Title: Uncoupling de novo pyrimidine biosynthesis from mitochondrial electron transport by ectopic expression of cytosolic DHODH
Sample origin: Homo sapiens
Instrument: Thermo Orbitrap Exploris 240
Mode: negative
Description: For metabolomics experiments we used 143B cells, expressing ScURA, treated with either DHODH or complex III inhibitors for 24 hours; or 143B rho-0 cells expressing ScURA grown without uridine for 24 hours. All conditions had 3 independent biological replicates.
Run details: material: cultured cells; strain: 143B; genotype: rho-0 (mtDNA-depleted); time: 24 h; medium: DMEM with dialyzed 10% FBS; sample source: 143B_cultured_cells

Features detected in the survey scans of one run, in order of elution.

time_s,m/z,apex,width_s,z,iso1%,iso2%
606,143.071,1.9e5,11,-,-,-
606,213.186,1.8e5,9,-,-,-
606,184.961,1.7e5,14,-,-,-
608,224.916,2.6e5,10,-,-,-
609,604.070,6.0e5,9,-,-,-
609,80.965,4.4e5,63,-,-,-
610,60.986,5.9e5,22,-,-,-
610,176.936,2.3e5,12,-,-,-
610,237.134,2.1e5,47,-,-,-
611,128.997,2.9e5,30,-,-,-
611,294.915,2.8e5,10,-,-,-
611,306.077,2.6e5,22,-,-,-
611,118.952,2.4e5,9,-,-,-
612,338.988,9.3e5,10,-,-,-
612,171.103,3.6e5,19,-,-,-
612,103.999,2.2e5,18,-,-,-
612,158.944,2.2e5,40,-,-,-
614,60.999,6.0e5,9,-,-,-
614,61.011,1.7e5,9,-,-,-
615,368.999,3.7e5,4,-,-,-
616,60.009,5.8e5,13,-,-,-
616,269.248,2.3e5,8,-,-,-
617,199.000,2.1e5,17,-,-,-
617,128.035,1.5e5,10,-,-,-
618,286.068,1.1e6,8,-,-,-
619,480.042,3.9e5,9,-,-,-
619,195.906,3.8e5,10,-,-,-
619,446.019,2.5e5,5,-,-,-
619,609.164,1.7e5,4,-,-,-
620,171.139,4.7e5,21,-,-,-
620,402.046,4.6e5,9,-,-,-
620,84.009,3.6e5,26,-,-,-
621,326.061,7.1e5,8,-,-,-
621,60.986,5.7e5,7,-,-,-
621,424.037,4.4e5,9,-,-,-
621,60.999,4.0e5,8,-,-,-
621,157.087,2.2e5,38,-,-,-
621,348.042,2.2e5,7,-,-,-
621,143.071,1.9e5,14,-,-,-
622,422.087,5.2e5,9,-,-,-
622,162.982,2.1e5,50,-,-,-
622,143.108,1.4e5,12,-,-,-
623,61.000,5.0e5,7,-,-,-
623,60.980,1.4e5,15,-,-,-
623,134.895,1.3e5,9,-,-,-
624,156.946,2.3e5,23,-,-,-
624,191.017,1.4e5,6,-,-,-
625,173.009,4.4e5,9,-,-,-
625,241.217,2.7e5,35,-,-,-
625,264.952,2.1e5,8,-,-,-
625,165.041,1.8e5,12,-,-,-
625,271.228,1.6e5,13,-,-,-
625,176.936,1.5e5,6,-,-,-
626,117.019,4.6e5,16,-,-,-
626,213.150,1.7e5,8,-,-,-
626,131.071,1.2e5,7,-,-,-
626,293.176,1.2e5,5,-,-,-
627,237.134,2.4e5,19,-,-,-
627,224.916,2.3e5,16,-,-,-
628,196.939,4.3e5,20,-,-,-
629,118.952,2.7e5,14,-,-,-
629,85.030,1.4e5,11,-,-,-
631,61.000,6.1e5,7,-,-,-
632,226.864,5.0e5,11,-,-,-
632,236.931,2.1e5,15,-,-,-
632,71.014,1.7e5,7,-,-,-
636,442.016,2.0e5,10,-,-,-
636,622.990,1.6e5,4,-,-,-
637,641.942,2.6e5,9,-,-,-
637,103.999,1.8e5,8,-,-,-
637,165.041,1.7e5,6,-,-,-
637,216.854,3.8e5,7,-,-,-
637,565.947,2.3e5,10,-,-,-
638,196.895,8.7e5,14,-,-,-
638,601.009,3.0e5,11,-,-,-
639,60.986,5.9e5,8,-,-,-
639,338.988,2.7e5,8,-,-,-
639,577.903,2.4e5,9,-,-,-
639,578.901,1.8e5,11,-,-,-
640,274.872,3.1e5,9,-,-,-
640,111.009,1.9e5,12,-,-,-
641,89.043,1.5e5,11,-,-,-
642,543.965,7.3e5,8,-,-,-
642,196.938,5.4e5,8,-,-,-
643,237.124,5.2e5,53,-,-,-
643,543.952,4.1e5,15,-,-,-
646,60.009,5.0e5,57,-,-,-
646,293.176,1.8e5,6,-,-,-
648,166.054,6.0e5,81,-,-,-
648,195.906,2.6e5,37,-,-,-
650,117.929,7.0e5,5,-,-,-
650,134.895,5.8e5,6,-,-,-
650,216.854,5.2e5,8,-,-,-
650,228.932,2.3e5,10,-,-,-
650,87.045,2.3e5,23,-,-,-
650,199.134,1.4e5,8,-,-,-
651,60.987,7.9e5,8,-,-,-
651,270.215,1.7e5,9,-,-,-
651,430.993,1.5e5,7,-,-,-
651,216.928,1.2e5,9,-,-,-
652,185.118,3.1e5,28,-,-,-
652,90.971,2.4e5,100,-,-,-
652,162.960,2.3e5,11,-,-,-
652,199.000,1.6e5,9,-,-,-
652,111.009,1.1e5,16,-,-,-
652,87.009,3.8e5,35,-,-,-
652,224.916,2.5e5,20,-,-,-
652,143.071,2.0e5,26,-,-,-
653,281.249,3.0e5,11,-,-,-
656,272.883,2.9e5,7,-,-,-
656,184.961,2.3e5,74,-,-,-
656,122.968,1.7e5,16,-,-,-
657,158.944,1.6e5,8,-,-,-
658,100.986,2.7e5,39,-,-,-
659,235.121,2.0e5,8,-,-,-
659,60.969,1.7e5,10,-,-,-
659,118.952,1.6e5,26,-,-,-
660,156.946,3.8e5,9,-,-,-
661,162.982,1.9e5,29,-,-,-
663,269.249,1.4e5,5,-,-,-
665,216.854,2.3e5,7,-,-,-
666,316.897,3.4e5,32,-,-,-
666,485.198,1.6e5,6,-,-,-
666,185.155,1.4e5,12,-,-,-
667,157.123,2.2e5,56,-,-,-
667,237.134,2.0e5,36,-,-,-
668,294.915,4.6e5,7,-,-,-
668,258.913,2.3e5,24,-,-,-
668,344.319,2.0e5,16,-,-,-
668,89.043,2.0e5,72,-,-,-
668,85.030,2.0e5,26,-,-,-
668,225.007,1.8e5,6,-,-,-
671,60.987,5.2e5,10,-,-,-
671,153.067,2.6e5,20,-,-,-
671,281.160,1.8e5,16,-,-,-
672,60.968,1.8e5,7,-,-,-
672,306.076,1.7e5,5,-,-,-
672,166.994,1.6e5,15,-,-,-
673,216.854,3.9e5,21,-,-,-
673,285.271,2.0e5,21,-,-,-
673,122.968,1.7e5,10,-,-,-
675,156.946,6.6e5,15,-,-,-
675,320.062,5.0e5,9,-,-,-
675,302.052,2.3e5,6,-,-,-
675,68.996,1.5e5,9,-,-,-
676,297.243,3.8e5,18,-,-,-
677,60.991,1.1e6,7,-,-,-
677,60.999,6.8e5,5,-,-,-
677,60.986,5.7e5,8,-,-,-
678,196.895,6.8e5,18,-,-,-
679,102.064,1.0e5,6,-,-,-
680,61.000,6.0e5,7,-,-,-
680,117.929,3.7e5,5,-,-,-
680,143.071,2.0e5,15,-,-,-
681,75.009,5.1e5,51,-,-,-
682,269.248,2.2e5,5,-,-,-
682,199.000,2.1e5,24,-,-,-
682,281.160,1.7e5,17,-,-,-
682,199.134,1.3e5,8,-,-,-
683,218.921,1.8e5,28,-,-,-
684,165.041,1.9e5,10,-,-,-
685,145.098,1.8e5,6,-,-,-
687,60.969,1.4e5,7,-,-,-
688,253.998,5.6e5,7,-,-,-
688,60.986,4.8e5,8,-,-,-
688,406.840,1.7e5,8,-,-,-
688,115.004,1.2e5,8,-,-,-
689,226.864,4.0e5,16,-,-,-
689,343.043,2.9e5,14,-,-,-
689,470.879,2.8e5,31,-,-,-
689,185.082,1.7e5,11,-,-,-
690,61.997,6.7e5,7,-,-,-
690,60.999,6.2e5,6,-,-,-
691,293.176,1.4e5,12,-,-,-
692,85.030,1.9e5,22,-,-,-
692,448.897,1.2e5,7,-,-,-
693,157.087,2.4e5,56,-,-,-
693,492.861,1.6e5,7,-,-,-
694,156.946,1.1e6,17,-,-,-
694,196.895,7.7e5,7,-,-,-
695,592.830,2.6e5,24,-,-,-
696,275.882,2.7e5,8,-,-,-
696,269.249,1.4e5,8,-,-,-
697,89.024,7.9e5,60,-,-,-
697,98.967,3.9e5,16,-,-,-
697,388.867,2.6e5,7,-,-,-
697,115.004,1.6e5,7,-,-,-
697,199.134,1.1e5,9,-,-,-
698,165.041,1.8e5,11,-,-,-
699,103.999,1.6e5,21,-,-,-
699,68.996,2.6e5,31,-,-,-
699,61.006,1.8e5,7,-,-,-
700,416.866,3.1e5,22,-,-,-
700,143.071,2.4e5,42,-,-,-
700,185.155,1.2e5,8,-,-,-
701,74.992,9.8e4,7,-,-,-
702,226.862,4.8e5,17,-,-,-
702,344.319,3.7e5,26,-,-,-
703,281.161,2.0e5,22,-,-,-
705,152.986,3.1e5,8,-,-,-
